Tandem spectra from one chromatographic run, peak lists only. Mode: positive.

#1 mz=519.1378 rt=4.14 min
|MZ|abundance|
|:---|:---|
|73.046|26|
|91.057|24|
|149.044|21|
|167.054|44|
|223.063|3|
|225.042|8|
|239.094|11|
|281.051|10|
|283.029|9|
|299.060|100|
|344.975|25|
|359.027|8|
|415.034|9|

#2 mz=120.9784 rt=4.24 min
|MZ|abundance|
|:---|:---|
|56.964|68|
|60.957|5|
|65.038|6|
|70.980|9|
|79.054|4|
|84.959|100|
|88.952|6|
|88.990|6|
|91.053|3|
|93.069|3|
|95.048|4|
|102.969|13|
|107.000|7|

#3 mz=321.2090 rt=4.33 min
|MZ|abundance|
|:---|:---|
|56.964|74|
|98.983|10|
|167.002|4|
|321.209|100|

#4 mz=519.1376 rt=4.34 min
|MZ|abundance|
|:---|:---|
|73.046|19|
|91.057|25|
|149.044|18|
|167.054|43|
|221.082|3|
|223.062|5|
|225.042|7|
|239.094|8|
|281.051|12|
|283.030|7|
|299.060|100|
|344.975|22|
|359.028|9|
|415.035|7|

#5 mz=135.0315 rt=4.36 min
|MZ|abundance|
|:---|:---|
|56.964|37|
|84.959|100|
|102.970|14|

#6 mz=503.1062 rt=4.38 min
|MZ|abundance|
|:---|:---|
|73.046|25|
|91.057|31|
|149.044|29|
|167.055|64|
|221.083|4|
|239.094|13|
|281.050|12|
|283.029|9|
|299.060|100|
|344.974|32|
|359.026|13|
|415.034|17|

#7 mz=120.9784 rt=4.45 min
|MZ|abundance|
|:---|:---|
|56.964|68|
|60.957|7|
|65.038|5|
|70.980|10|
|79.054|4|
|84.959|100|
|88.952|7|
|88.990|7|
|91.054|4|
|93.069|3|
|95.048|4|
|102.970|12|
|107.000|6|

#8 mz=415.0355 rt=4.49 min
|MZ|abundance|
|:---|:---|
|61.010|4|
|73.046|73|
|91.056|90|
|313.203|17|
|326.965|8|
|331.214|10|
|344.926|3|
|344.975|100|
|415.035|28|

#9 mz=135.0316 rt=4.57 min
|MZ|abundance|
|:---|:---|
|56.964|49|
|79.054|3|
|84.959|100|
|102.970|13|

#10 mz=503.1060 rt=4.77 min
|MZ|abundance|
|:---|:---|
|73.046|23|
|91.057|22|
|107.966|4|
|149.044|29|
|167.055|63|
|239.094|15|
|281.051|11|
|283.028|4|
|299.060|100|
|344.975|26|
|349.130|4|
|359.027|16|
|415.034|22|

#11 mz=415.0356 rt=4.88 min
|MZ|abundance|
|:---|:---|
|73.046|72|
|91.057|100|
|295.194|3|
|313.203|11|
|326.966|8|
|331.214|9|
|344.975|97|
|415.035|20|

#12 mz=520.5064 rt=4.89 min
|MZ|abundance|
|:---|:---|
|73.046|43|
|91.057|48|
|107.966|13|
|149.044|38|
|150.044|8|
|167.055|64|
|168.055|21|
|223.063|7|
|225.041|11|
|239.094|13|
|264.268|16|
|280.262|7|
|281.052|14|
|282.050|12|
|284.030|6|
|299.023|7|
|299.061|100|
|300.061|92|
|301.058|40|
|344.975|22|
|345.975|20|
|346.973|10|
|360.028|11|
|416.037|12|
|417.035|7|
|494.925|6|
|502.495|9|
|520.508|11|

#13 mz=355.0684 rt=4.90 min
|MZ|abundance|
|:---|:---|
|60.069|4|
|72.080|16|
|73.046|56|
|74.046|8|
|74.050|6|
|91.057|100|
|92.056|12|
|97.101|4|
|109.100|3|
|268.976|5|
|269.977|15|
|285.008|24|
|286.009|60|
|311.292|7|

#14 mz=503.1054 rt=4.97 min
|MZ|abundance|
|:---|:---|
|73.046|29|
|91.057|35|
|149.044|33|
|167.055|65|
|239.094|15|
|281.051|10|
|283.029|6|
|299.060|100|
|344.975|31|
|359.027|13|
|415.035|13|

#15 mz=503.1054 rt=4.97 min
|MZ|abundance|
|:---|:---|
|73.046|45|
|91.057|53|
|107.966|15|
|149.044|40|
|150.045|13|
|167.054|89|
|168.055|25|
|239.094|13|
|240.095|15|
|281.051|18|
|282.052|9|
|283.030|6|
|284.029|7|
|299.061|83|
|300.062|100|
|344.975|26|
|345.976|43|
|359.028|10|
|360.028|17|
|416.036|21|

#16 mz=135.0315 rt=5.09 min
|MZ|abundance|
|:---|:---|
|56.964|38|
|79.054|4|
|84.959|100|
|102.969|13|
|107.000|3|

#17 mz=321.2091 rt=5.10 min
|MZ|abundance|
|:---|:---|
|56.964|85|
|81.069|10|
|95.084|6|
|97.967|6|
|98.983|9|
|128.985|6|
|321.209|100|

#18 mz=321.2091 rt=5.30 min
|MZ|abundance|
|:---|:---|
|56.964|86|
|67.054|7|
|76.878|6|
|97.967|6|
|98.983|12|
|128.986|7|
|164.023|6|
|165.005|5|
|321.209|100|

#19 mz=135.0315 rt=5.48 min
|MZ|abundance|
|:---|:---|
|56.964|39|
|70.979|3|
|79.053|4|
|84.959|100|
|88.990|4|
|93.069|3|
|102.969|13|
|107.000|4|

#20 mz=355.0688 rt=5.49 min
|MZ|abundance|
|:---|:---|
|54.942|3|
|57.070|3|
|61.010|7|
|72.080|18|
|73.046|73|
|74.046|13|
|74.050|8|
|83.066|3|
|90.091|4|
|91.057|100|
|92.056|17|
|92.062|4|
|106.035|3|
|107.966|3|
|267.998|8|
|268.979|7|
|269.977|18|
|285.009|23|
|285.976|6|
|286.009|76|
|304.021|4|
|311.295|10|
|342.235|3|

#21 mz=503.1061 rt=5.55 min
|MZ|abundance|
|:---|:---|
|73.046|23|
|91.057|32|
|107.966|4|
|149.044|32|
|167.055|70|
|221.083|4|
|239.094|16|
|281.051|10|
|283.030|7|
|299.061|100|
|344.975|32|
|359.028|13|
|415.035|15|

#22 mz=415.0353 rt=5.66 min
|MZ|abundance|
|:---|:---|
|73.046|73|
|91.056|99|
|107.966|4|
|313.203|11|
|326.966|10|
|331.213|7|
|344.975|100|
|415.035|23|

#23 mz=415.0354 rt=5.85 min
|MZ|abundance|
|:---|:---|
|73.046|68|
|91.057|86|
|107.966|4|
|295.193|3|
|313.204|9|
|326.965|6|
|331.215|7|
|344.975|100|
|415.036|21|

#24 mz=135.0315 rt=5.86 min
|MZ|abundance|
|:---|:---|
|56.964|38|
|70.980|4|
|79.054|4|
|84.959|100|
|88.990|4|
|102.970|13|
|107.000|4|

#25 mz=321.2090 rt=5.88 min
|MZ|abundance|
|:---|:---|
|56.964|92|
|97.967|6|
|98.983|16|
|238.919|6|
|321.209|100|

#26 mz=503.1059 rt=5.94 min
|MZ|abundance|
|:---|:---|
|73.046|28|
|91.057|32|
|107.966|4|
|149.044|34|
|167.055|71|
|221.083|5|
|239.094|15|
|281.051|12|
|283.029|7|
|299.061|100|
|326.966|3|
|344.975|33|
|359.028|11|
|415.034|16|

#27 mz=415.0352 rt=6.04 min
|MZ|abundance|
|:---|:---|
|61.010|3|
|73.046|63|
|91.056|93|
|107.966|4|
|295.192|3|
|313.204|10|
|326.966|7|
|331.215|5|
|344.975|100|
|415.035|20|

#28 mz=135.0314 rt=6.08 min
|MZ|abundance|
|:---|:---|
|56.964|38|
|70.980|4|
|79.054|4|
|84.959|100|
|88.990|4|
|102.970|12|
|107.000|4|

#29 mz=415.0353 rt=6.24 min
|MZ|abundance|
|:---|:---|
|61.010|4|
|73.046|63|
|91.057|100|
|295.195|4|
|313.203|12|
|326.965|9|
|331.215|6|
|344.975|100|
|415.035|19|

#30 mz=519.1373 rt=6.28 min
|MZ|abundance|
|:---|:---|
|73.046|22|
|91.057|25|
|149.044|21|
|167.054|49|
|223.063|5|
|225.042|8|
|239.094|12|
|281.051|10|
|283.029|8|
|299.061|100|
|326.965|3|
|344.975|23|
|359.027|8|
|415.035|10|

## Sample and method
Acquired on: Orbitrap Fusion Lumos
Study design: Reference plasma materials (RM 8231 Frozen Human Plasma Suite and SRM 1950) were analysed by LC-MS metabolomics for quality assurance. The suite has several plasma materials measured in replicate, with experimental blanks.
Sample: run type: blank; method: C18 HSS T3, positive mode
Dataset: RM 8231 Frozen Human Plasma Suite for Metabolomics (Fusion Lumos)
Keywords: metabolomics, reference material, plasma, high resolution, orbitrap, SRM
